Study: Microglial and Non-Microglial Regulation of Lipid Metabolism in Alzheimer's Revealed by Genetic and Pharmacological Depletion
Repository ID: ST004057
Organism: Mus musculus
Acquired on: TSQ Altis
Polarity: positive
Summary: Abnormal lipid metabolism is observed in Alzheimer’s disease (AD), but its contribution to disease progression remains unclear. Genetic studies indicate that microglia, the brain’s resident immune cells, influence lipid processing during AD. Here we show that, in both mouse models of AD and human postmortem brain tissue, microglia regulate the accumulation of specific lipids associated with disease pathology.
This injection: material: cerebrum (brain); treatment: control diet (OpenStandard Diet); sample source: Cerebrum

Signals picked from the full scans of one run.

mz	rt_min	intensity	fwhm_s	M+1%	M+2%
865.5	6.51	1.2e5	24	-	-
663.7	6.51	1.1e5	6	-	-
666.2	6.51	1.1e5	12	-	-
882.0	6.51	9.1e4	13	-	-
666.6	6.51	9.0e4	26	-	-
996.6	6.51	8.6e4	7	-	-
992.2	6.52	1.2e5	10	-	-
725.9	6.52	1.0e5	8	-	-
887.2	6.52	8.5e4	11	-	-
994.3	6.52	8.0e4	9	-	-
639.0	6.53	1.1e5	10	-	-
899.0	6.53	1.1e5	6	-	-
640.8	6.53	9.8e4	7	-	-
891.5	6.53	9.3e4	9	-	-
636.4	6.53	9.0e4	10	-	-
959.9	6.53	7.9e4	18	-	-
988.0	6.53	7.5e4	13	-	-
975.5	6.53	7.3e4	25	-	-
688.3	6.55	1.2e5	3	-	-
955.8	6.55	1.0e5	7	-	-
611.7	6.55	9.5e4	6	-	-
934.0	6.55	9.3e4	6	-	-
928.9	6.55	8.5e4	12	-	-
634.1	6.55	7.5e4	8	-	-
935.8	6.55	7.4e4	3	-	-
854.1	6.55	7.1e4	7	-	-
938.2	6.55	6.9e4	9	-	-
837.3	6.55	6.6e4	5	-	-
707.2	6.56	1.2e5	22	-	-
704.6	6.56	1.1e5	7	-	-
623.9	6.56	1.0e5	9	-	-
884.2	6.56	8.6e4	14	-	-
929.2	6.56	7.7e4	8	-	-
852.8	6.59	1.1e5	11	-	-
898.1	6.59	7.2e4	8	-	-
922.9	6.59	7.2e4	7	-	-
891.8	6.59	6.6e4	3	-	-
625.0	6.60	1.2e5	10	-	-
622.4	6.60	1.1e5	15	-	-
879.1	6.60	1.1e5	18	86	-
896.1	6.60	9.8e4	6	-	-
881.0	6.60	8.3e4	5	-	-
902.6	6.61	1.2e5	45	-	-
874.4	6.61	1.1e5	12	-	-
699.5	6.61	1.1e5	19	-	-
996.2	6.61	1.0e5	6	-	-
978.5	6.61	9.7e4	5	96	-
726.9	6.61	8.7e4	6	-	-
949.9	6.61	8.4e4	14	-	-
971.1	6.61	8.1e4	22	-	-
642.3	6.61	8.0e4	10	-	-
977.7	6.61	7.1e4	13	-	-
934.3	6.61	6.1e4	8	-	-
886.6	6.63	1.2e5	13	-	-
609.0	6.63	1.0e5	7	-	-
662.0	6.63	1.0e5	9	-	-
941.5	6.63	9.9e4	17	-	-
937.6	6.63	9.5e4	9	-	-
844.9	6.63	9.1e4	6	-	-
961.9	6.63	8.7e4	23	-	-
960.1	6.63	5.9e4	6	-	-
996.8	6.64	1.2e5	4	-	-
711.8	6.64	1.1e5	7	-	-
877.8	6.64	1.0e5	20	-	-
637.9	6.64	1.0e5	15	-	-
995.7	6.64	9.6e4	30	-	-
889.2	6.64	9.0e4	16	-	-
726.0	6.64	7.5e4	5	-	-
979.0	6.64	7.5e4	10	-	-
916.5	6.65	1.0e5	5	-	-
649.7	6.65	9.0e4	5	-	-
952.6	6.65	8.2e4	13	-	-
606.0	6.65	7.9e4	6	-	-
949.2	6.65	5.3e4	10	-	-
999.4	6.67	1.2e5	3	-	-
702.7	6.67	1.2e5	28	68	-
610.0	6.67	1.1e5	22	-	-
845.9	6.67	1.1e5	11	-	-
935.8	6.67	1.0e5	12	-	-
932.0	6.67	9.9e4	14	-	-
672.7	6.68	9.6e4	12	-	-
654.6	6.68	9.6e4	11	-	-
993.8	6.68	9.5e4	22	-	-
990.3	6.68	9.2e4	4	-	-
750.1	6.69	1.1e5	9	-	-
962.9	6.69	9.7e4	6	71	-
873.4	6.69	8.0e4	4	-	-
984.1	6.69	5.7e4	5	-	-
850.2	6.71	1.2e5	4	-	-
724.9	6.71	1.2e5	6	-	-
831.2	6.71	1.1e5	15	-	-
664.6	6.71	1.1e5	14	-	-
987.8	6.71	1.1e5	14	77	-
866.7	6.71	1.1e5	13	-	-
904.3	6.71	9.9e4	6	-	-
649.1	6.71	9.0e4	7	-	-
909.7	6.71	8.9e4	11	-	-
870.2	6.71	8.6e4	9	-	-
906.9	6.71	7.8e4	14	-	-
966.2	6.71	7.5e4	5	-	-
932.8	6.71	5.9e4	5	-	-
635.6	6.72	8.6e4	5	-	-
930.3	6.72	8.5e4	12	-	-
953.3	6.72	7.0e4	17	-	-
861.0	6.72	6.8e4	9	-	-
872.1	6.73	9.9e4	7	-	-
923.7	6.73	8.1e4	18	-	-
884.6	6.75	1.2e5	15	-	-
624.7	6.75	1.1e5	6	-	-
859.4	6.75	1.1e5	10	-	-
677.0	6.75	1.0e5	4	-	-
939.3	6.75	8.4e4	11	-	-
959.4	6.75	7.5e4	18	-	-
900.1	6.75	7.0e4	10	-	-
978.2	6.75	6.4e4	7	-	-
827.0	6.76	1.1e5	12	-	-
947.9	6.76	1.1e5	14	-	-
934.9	6.76	9.3e4	10	-	-
908.4	6.76	8.3e4	16	-	-
612.3	6.77	1.1e5	19	-	-
953.7	6.77	1.1e5	14	-	-
994.7	6.77	7.8e4	6	-	-
703.7	6.79	1.2e5	7	-	-
639.9	6.79	1.2e5	7	-	-
913.3	6.79	1.2e5	8	-	-
856.2	6.79	1.1e5	12	-	-
966.4	6.79	8.0e4	7	-	-
713.3	6.80	1.1e5	18	-	-
699.2	6.80	1.1e5	12	-	-
867.2	6.80	9.8e4	10	-	-
968.0	6.80	9.3e4	25	-	-
705.9	6.80	9.1e4	8	-	-
868.1	6.80	9.1e4	10	-	-
858.1	6.80	8.9e4	9	-	-
646.1	6.81	9.8e4	13	-	-
871.8	6.83	1.2e5	6	-	-
619.9	6.83	1.0e5	6	-	-
895.8	6.83	9.9e4	10	-	-
889.3	6.83	9.8e4	8	-	-
940.5	6.83	9.1e4	4	-	-
934.1	6.83	7.6e4	12	-	-
728.2	6.85	1.0e5	9	-	-
699.8	6.85	1.0e5	10	-	-
706.8	6.85	1.0e5	11	-	-
961.6	6.85	7.6e4	25	-	-
602.8	6.87	9.6e4	6	-	-
621.0	6.87	8.6e4	6	-	-
954.2	6.88	9.0e4	22	-	-
625.8	6.89	1.1e5	21	-	-
894.2	6.89	8.8e4	7	-	-
993.3	6.89	8.4e4	9	-	-
610.9	6.91	9.7e4	12	-	-
878.7	6.91	9.4e4	10	-	-
902.5	6.92	1.1e5	21	-	-
940.6	6.92	8.3e4	6	-	-
893.3	6.92	7.9e4	14	-	-
964.9	6.93	9.0e4	22	-	-
